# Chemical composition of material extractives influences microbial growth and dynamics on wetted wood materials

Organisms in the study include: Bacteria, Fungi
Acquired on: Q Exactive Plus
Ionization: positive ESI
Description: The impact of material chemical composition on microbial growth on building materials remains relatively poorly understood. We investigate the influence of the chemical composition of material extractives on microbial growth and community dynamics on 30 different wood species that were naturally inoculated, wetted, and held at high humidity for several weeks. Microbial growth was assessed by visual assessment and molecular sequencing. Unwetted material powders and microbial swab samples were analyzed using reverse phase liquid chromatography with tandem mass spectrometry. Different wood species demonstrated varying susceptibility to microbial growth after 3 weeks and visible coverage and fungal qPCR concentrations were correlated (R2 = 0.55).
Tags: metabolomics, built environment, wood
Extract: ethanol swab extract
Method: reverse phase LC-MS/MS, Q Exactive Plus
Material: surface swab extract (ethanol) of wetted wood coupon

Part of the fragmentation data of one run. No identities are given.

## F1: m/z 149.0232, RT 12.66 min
mass/charge = 59.049; 73.065; 80.053; 121.028; 149.023
Relative intensity = 39; 75; 4; 7; 100

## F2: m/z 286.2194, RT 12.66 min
mass/charge = 64.027; 75.026; 78.913; 137.060; 138.063; 161.060; 183.129; 254.174
Relative intensity = 5; 7; 6; 100; 13; 11; 7; 7

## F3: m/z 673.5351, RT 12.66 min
mass/charge = 75.026; 76.026; 89.042; 93.037; 117.073; 286.219; 304.231; 328.266
Relative intensity = 100; 1; 2; 7; 31; 24; 9; 9

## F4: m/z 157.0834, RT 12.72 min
mass/charge = 76.282; 94.817; 115.964; 154.599; 157.083
Relative intensity = 2; 2; 2; 2; 100

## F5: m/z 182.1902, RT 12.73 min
mass/charge = 50.943; 98.984; 113.963; 117.917; 176.034; 182.190
Relative intensity = 4; 9; 8; 5; 5; 100

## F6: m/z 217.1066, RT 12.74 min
mass/charge = 83.049; 111.044; 155.070; 173.080; 217.105
Relative intensity = 11; 28; 76; 55; 100

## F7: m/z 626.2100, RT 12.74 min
mass/charge = 73.047; 91.057; 95.854; 104.011; 149.045; 192.060; 209.012; 219.108; 221.085; 223.063; 225.043; 268.978; 281.051; 285.009; 286.011; 299.061; 341.016; 355.069; 356.070; 359.028; 475.710
Relative intensity = 100; 6; 3; 3; 24; 4; 6; 3; 13; 77; 31; 42; 54; 76; 6; 28; 29; 88; 16; 19; 4

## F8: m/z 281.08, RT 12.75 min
mass/charge = 57.070; 74.879; 79.996; 92.009; 97.109; 116.011; 149.023; 150.027; 151.028; 222.913; 266.056; 281.081
Relative intensity = 2; 1; 2; 2; 2; 2; 19; 21; 3; 2; 2; 100

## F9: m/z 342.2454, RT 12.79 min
mass/charge = 75.026; 93.036; 117.073; 128.045; 178.868; 256.210; 301.141; 323.341
Relative intensity = 100; 7; 11; 4; 4; 7; 49; 5

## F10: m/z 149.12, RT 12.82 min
mass/charge = 59.049; 73.065; 121.028
Relative intensity = 46; 100; 9

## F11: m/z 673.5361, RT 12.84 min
mass/charge = 75.026; 76.025; 89.041; 93.036; 117.073; 286.219; 304.229; 328.267; 399.949; 463.481; 470.701
Relative intensity = 100; 3; 1; 7; 35; 23; 9; 8; 1; 1; 1

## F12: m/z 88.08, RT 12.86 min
mass/charge = 56.050; 58.065; 69.931; 70.065
Relative intensity = 15; 11; 11; 100

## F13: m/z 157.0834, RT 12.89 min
mass/charge = 79.963; 102.091; 115.964; 157.084
Relative intensity = 2; 2; 3; 100

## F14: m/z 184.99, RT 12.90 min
mass/charge = 57.070; 63.981; 69.045; 69.048; 75.026; 143.063; 167.100; 169.079
Relative intensity = 3; 2; 23; 3; 28; 72; 100; 6

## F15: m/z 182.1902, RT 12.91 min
mass/charge = 98.984; 113.963; 182.190
Relative intensity = 15; 7; 100

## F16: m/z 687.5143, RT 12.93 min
mass/charge = 53.043; 73.047; 75.026; 89.898; 93.036; 117.073; 123.897; 134.094; 142.161; 149.045; 168.948; 169.107; 209.092; 226.180; 249.871; 286.221; 304.231; 328.266; 653.447
Relative intensity = 2; 4; 100; 3; 5; 30; 3; 3; 3; 5; 3; 3; 3; 5; 3; 11; 4; 5; 3

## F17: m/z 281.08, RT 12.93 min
mass/charge = 149.023; 150.027; 151.029; 281.080
Relative intensity = 33; 40; 5; 100

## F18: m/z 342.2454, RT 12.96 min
mass/charge = 75.026; 93.036; 117.073; 136.893; 147.134; 207.774; 238.197; 301.140; 302.143
Relative intensity = 100; 7; 15; 3; 3; 4; 3; 35; 4

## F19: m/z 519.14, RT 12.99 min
mass/charge = 73.047; 149.045; 167.055; 221.084; 223.063; 225.043; 281.050; 282.053; 299.061; 304.731; 326.966; 341.017; 344.975
Relative intensity = 32; 72; 6; 19; 4; 5; 100; 13; 46; 3; 4; 6; 14

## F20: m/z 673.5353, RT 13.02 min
mass/charge = 75.026; 76.025; 89.042; 93.036; 117.073; 286.219; 287.224; 304.230; 328.265; 561.151
Relative intensity = 100; 1; 2; 6; 30; 21; 1; 9; 7; 1

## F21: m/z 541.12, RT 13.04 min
mass/charge = 149.045; 150.045; 151.041; 221.084; 223.082; 225.061; 281.050; 282.051; 283.048; 284.049; 285.047; 286.048; 299.061; 300.062; 301.058; 302.060; 303.057; 330.962; 343.016; 345.014; 346.974; 347.971; 348.971; 417.035; 418.033; 419.033; 420.032; 541.119
Relative intensity = 45; 17; 34; 8; 12; 6; 21; 30; 92; 47; 41; 7; 12; 16; 50; 26; 24; 8; 8; 7; 16; 14; 16; 7; 7; 20; 7; 100

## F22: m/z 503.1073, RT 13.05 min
mass/charge = 73.047; 84.003; 105.922; 106.099; 109.132; 114.952; 149.044; 157.083; 167.055; 169.897; 221.084; 244.230; 281.051; 299.061; 327.368; 344.977
Relative intensity = 44; 6; 7; 6; 6; 7; 84; 7; 8; 7; 12; 6; 100; 45; 8; 9

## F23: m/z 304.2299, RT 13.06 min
mass/charge = 75.026; 80.040; 286.218; 295.819; 304.230
Relative intensity = 14; 6; 100; 7; 50

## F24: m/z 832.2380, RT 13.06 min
mass/charge = 73.047; 91.057; 94.871; 104.044; 122.014; 125.950; 149.044; 160.921; 190.044; 221.084; 225.043; 227.021; 239.094; 268.978; 281.050; 282.051; 284.958; 285.009; 299.060; 341.018; 344.976; 355.068; 359.027; 454.018
Relative intensity = 73; 7; 5; 4; 5; 4; 74; 5; 5; 100; 24; 5; 11; 25; 85; 8; 6; 46; 37; 22; 7; 78; 9; 6

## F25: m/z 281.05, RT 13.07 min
mass/charge = 57.070; 59.038; 86.888; 87.865; 107.876; 113.054; 149.023; 150.026; 151.028; 172.791; 281.050
Relative intensity = 10; 9; 11; 13; 16; 14; 100; 97; 14; 14; 13

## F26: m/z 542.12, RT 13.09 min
mass/charge = 75.043; 149.045; 150.045; 151.041; 152.043; 167.055; 223.082; 225.061; 281.051; 282.051; 283.048; 284.048; 285.046; 286.048; 299.063; 300.062; 301.058; 302.059; 303.056; 304.056; 344.014; 346.974; 347.975; 348.972; 349.971; 419.034; 420.033; 542.120
Relative intensity = 2; 11; 6; 15; 2; 2; 4; 3; 4; 8; 23; 23; 18; 9; 2; 4; 14; 16; 12; 6; 4; 2; 4; 6; 4; 3; 7; 100

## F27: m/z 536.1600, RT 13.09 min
mass/charge = 73.047; 147.065; 149.045; 150.045; 163.060; 167.055; 209.012; 221.084; 223.063; 225.043; 239.095; 281.051; 282.052; 283.030; 299.061; 300.062; 326.964; 327.965; 341.018; 344.976; 359.028; 415.038
Relative intensity = 18; 4; 58; 1; 1; 5; 1; 14; 7; 3; 4; 100; 8; 2; 41; 4; 7; 1; 6; 10; 3; 3

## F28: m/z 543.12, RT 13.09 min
mass/charge = 121.897; 149.045; 150.045; 151.042; 152.041; 233.123; 283.049; 284.049; 285.046; 287.044; 301.061; 302.059; 303.057; 492.551; 543.119
Relative intensity = 1; 2; 2; 6; 2; 2; 6; 8; 10; 2; 2; 2; 7; 2; 100

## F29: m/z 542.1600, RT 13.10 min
mass/charge = 75.044; 149.044; 150.045; 151.041; 152.043; 221.085; 223.082; 281.051; 282.051; 283.048; 284.049; 285.046; 286.048; 300.062; 301.059; 302.060; 303.057; 304.058; 344.015; 345.013; 346.013; 346.974; 347.974; 348.970; 349.972; 419.033; 420.033; 421.031
Relative intensity = 11; 56; 27; 54; 16; 6; 15; 12; 33; 94; 100; 79; 28; 18; 57; 64; 44; 24; 14; 13; 6; 13; 19; 30; 20; 16; 29; 7

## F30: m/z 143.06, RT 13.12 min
mass/charge = 57.020; 69.045; 75.026; 143.063
Relative intensity = 11; 36; 17; 100

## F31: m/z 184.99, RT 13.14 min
mass/charge = 59.016; 69.045; 75.026; 90.059; 99.969; 103.955; 143.063; 167.100; 169.079
Relative intensity = 2; 24; 30; 2; 3; 3; 74; 100; 4

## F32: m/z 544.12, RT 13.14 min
mass/charge = 88.116; 110.014; 167.863; 255.272; 285.044; 335.734; 544.119
Relative intensity = 3; 3; 3; 4; 4; 3; 100

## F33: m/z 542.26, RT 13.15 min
mass/charge = 65.068; 73.047; 75.044; 93.088; 104.850; 149.045; 150.045; 151.041; 152.043; 167.055; 169.052; 222.085; 223.082; 258.826; 281.052; 282.051; 283.048; 284.049; 285.047; 286.048; 301.059; 302.059; 303.056; 304.056; 347.971; 348.971
Relative intensity = 3; 36; 19; 4; 4; 62; 28; 65; 20; 7; 11; 6; 9; 5; 16; 25; 100; 79; 69; 37; 41; 45; 32; 9; 7; 7

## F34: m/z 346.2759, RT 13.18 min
mass/charge = 57.070; 75.026; 76.025; 89.041; 93.036; 117.073; 151.041; 163.158; 196.015; 230.212; 242.230; 260.241; 286.219; 287.222; 304.230; 305.232; 318.244
Relative intensity = 1; 100; 2; 4; 9; 17; 1; 1; 1; 4; 5; 2; 58; 6; 28; 4; 1

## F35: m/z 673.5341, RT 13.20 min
mass/charge = 75.026; 76.025; 89.041; 93.036; 117.073; 286.219; 304.230; 328.265; 483.248
Relative intensity = 100; 2; 2; 7; 28; 20; 9; 11; 1

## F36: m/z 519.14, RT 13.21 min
mass/charge = 73.047; 91.057; 149.045; 150.045; 163.060; 167.055; 209.012; 221.084; 223.064; 225.042; 227.021; 239.095; 265.020; 281.051; 282.051; 283.030; 299.027; 299.061; 300.061; 324.986; 326.963; 327.964; 341.016; 344.976; 345.976; 359.027; 363.664
Relative intensity = 37; 4; 69; 1; 4; 8; 1; 15; 5; 6; 1; 3; 3; 100; 10; 5; 2; 48; 4; 3; 7; 2; 5; 16; 1; 4; 1

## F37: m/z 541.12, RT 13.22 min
mass/charge = 149.045; 150.044; 151.041; 221.084; 223.081; 225.061; 281.051; 282.051; 283.048; 284.049; 285.047; 286.047; 299.061; 300.062; 301.059; 302.059; 303.056; 328.963; 330.961; 345.013; 346.972; 347.972; 348.971; 417.035; 418.035; 419.033; 420.032; 541.120
Relative intensity = 54; 15; 37; 8; 11; 7; 21; 29; 97; 46; 48; 9; 13; 16; 60; 31; 28; 8; 8; 9; 16; 13; 21; 8; 9; 23; 7; 100

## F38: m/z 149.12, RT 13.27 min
mass/charge = 59.049; 63.011; 73.065; 79.946; 107.926; 121.029
Relative intensity = 60; 6; 100; 7; 9; 18

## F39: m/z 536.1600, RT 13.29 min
mass/charge = 73.047; 91.057; 149.045; 150.044; 163.060; 167.055; 209.012; 221.084; 222.085; 223.063; 225.043; 227.022; 239.095; 278.777; 281.051; 282.051; 283.030; 283.352; 299.061; 300.062; 324.985; 326.965; 341.017; 344.976; 345.976; 359.028; 415.036
Relative intensity = 21; 2; 64; 3; 2; 6; 2; 16; 1; 8; 5; 1; 3; 1; 100; 11; 2; 1; 46; 5; 1; 7; 7; 12; 1; 4; 3

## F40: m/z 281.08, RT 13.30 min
mass/charge = 57.070; 87.108; 89.049; 149.023; 150.026; 151.053; 239.088; 281.080
Relative intensity = 7; 3; 3; 71; 59; 4; 5; 100

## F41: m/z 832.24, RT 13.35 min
mass/charge = 73.047; 91.057; 149.045; 167.056; 209.011; 221.084; 221.105; 222.085; 225.042; 239.095; 268.979; 281.051; 282.051; 285.009; 286.009; 299.061; 300.061; 326.964; 341.017; 344.976; 355.069; 356.070; 359.029; 494.252; 575.504; 617.414
Relative intensity = 79; 6; 62; 6; 6; 100; 4; 5; 27; 24; 22; 83; 11; 40; 4; 43; 3; 4; 21; 13; 64; 10; 14; 3; 3; 3

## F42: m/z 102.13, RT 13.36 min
mass/charge = 59.061; 66.080; 74.096; 79.873; 102.128
Relative intensity = 27; 3; 8; 3; 100

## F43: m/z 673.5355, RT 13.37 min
mass/charge = 75.026; 76.075; 77.005; 93.036; 117.073; 286.190; 286.219; 304.230; 328.266; 438.999; 513.268
Relative intensity = 100; 1; 1; 7; 30; 2; 18; 7; 8; 2; 2

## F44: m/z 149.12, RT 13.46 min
mass/charge = 59.049; 73.065; 82.976; 87.861; 121.028
Relative intensity = 50; 100; 5; 4; 28

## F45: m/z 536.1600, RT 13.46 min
mass/charge = 73.047; 88.924; 149.045; 150.045; 163.062; 167.056; 209.012; 221.084; 223.064; 225.043; 239.096; 281.051; 282.052; 283.030; 299.062; 300.062; 326.966; 341.019; 344.976; 359.029; 415.036; 452.139; 472.087; 472.158
Relative intensity = 20; 1; 65; 2; 2; 6; 2; 15; 7; 3; 3; 100; 8; 1; 46; 3; 7; 6; 15; 5; 2; 1; 1; 1

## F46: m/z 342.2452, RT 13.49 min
mass/charge = 75.026; 117.073; 212.231; 219.204; 301.140; 304.136
Relative intensity = 100; 11; 7; 7; 73; 6

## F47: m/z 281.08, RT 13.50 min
mass/charge = 54.010; 57.070; 110.849; 149.023; 150.026; 150.925; 151.029; 169.146; 220.241; 281.080
Relative intensity = 3; 6; 4; 52; 54; 4; 5; 4; 4; 100

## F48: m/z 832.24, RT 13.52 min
mass/charge = 73.047; 91.057; 134.947; 149.045; 165.980; 167.055; 207.030; 209.011; 221.084; 222.086; 225.043; 227.023; 239.095; 268.977; 281.050; 281.826; 282.051; 285.009; 297.041; 299.061; 300.062; 326.965; 341.016; 344.975; 355.069; 356.070; 359.028; 400.981
Relative intensity = 85; 4; 2; 66; 2; 6; 2; 10; 100; 12; 31; 5; 28; 24; 84; 3; 13; 52; 3; 36; 3; 4; 26; 13; 79; 14; 11; 4

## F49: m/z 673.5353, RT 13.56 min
mass/charge = 50.926; 59.031; 75.026; 76.025; 93.036; 117.073; 227.954; 286.219; 304.230; 308.801; 328.265; 523.894; 662.602
Relative intensity = 1; 1; 100; 2; 6; 30; 2; 19; 8; 2; 12; 2; 2

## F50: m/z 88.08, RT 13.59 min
mass/charge = 64.003; 70.065; 74.934
Relative intensity = 41; 100; 45

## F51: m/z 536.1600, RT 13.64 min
mass/charge = 73.047; 80.001; 102.019; 109.120; 149.045; 167.055; 221.083; 223.063; 265.200; 281.051; 282.052; 299.062; 326.966; 330.334; 341.020; 344.977; 388.810; 430.814
Relative intensity = 23; 4; 4; 4; 66; 4; 7; 6; 5; 100; 6; 46; 7; 4; 7; 9; 6; 4
